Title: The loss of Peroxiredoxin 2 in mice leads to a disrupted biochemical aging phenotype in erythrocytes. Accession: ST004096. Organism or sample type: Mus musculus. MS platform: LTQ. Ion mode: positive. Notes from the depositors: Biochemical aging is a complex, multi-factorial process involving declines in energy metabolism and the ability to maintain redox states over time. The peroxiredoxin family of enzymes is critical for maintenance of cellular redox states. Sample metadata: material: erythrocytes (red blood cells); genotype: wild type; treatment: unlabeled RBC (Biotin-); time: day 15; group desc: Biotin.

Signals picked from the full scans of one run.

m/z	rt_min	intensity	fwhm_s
146.2	0.53	6.2e5	6
151.0	0.54	1.8e5	3
105.0	0.54	1.2e5	3
137.0	0.56	8.6e4	9
147.2	0.57	3.0e5	3
133.1	0.57	9.0e4	4
446.8	0.61	1.2e5	4
417.3	0.62	1.1e5	5
598.6	0.63	1.1e5	4
478.7	0.64	2.3e5	3
153.0	0.64	2.3e5	4
462.7	0.64	2.2e5	4
614.6	0.64	1.9e5	3
546.6	0.64	1.8e5	3
698.5	0.64	1.5e5	3
530.7	0.64	1.5e5	4
682.6	0.64	1.1e5	3
750.5	0.64	1.0e5	4
714.5	0.64	9.7e4	4
578.6	0.64	9.1e4	3
782.4	0.64	9.0e4	3
107.0	0.64	1.0e6	4
190.9	0.64	7.9e5	3
123.0	0.64	5.5e5	3
326.8	0.64	4.0e5	4
258.9	0.64	3.9e5	3
242.9	0.64	3.8e5	4
168.8	0.64	3.8e5	3
342.7	0.64	3.0e5	3
310.8	0.64	2.6e5	4
227.0	0.64	2.6e5	4
159.0	0.64	2.5e5	5
410.7	0.64	2.5e5	3
274.9	0.64	2.4e5	3
630.5	0.64	2.1e5	3
207.0	0.64	1.9e5	3
562.6	0.64	1.7e5	3
494.7	0.64	1.7e5	3
378.8	0.64	1.4e5	4
358.8	0.64	1.3e5	3
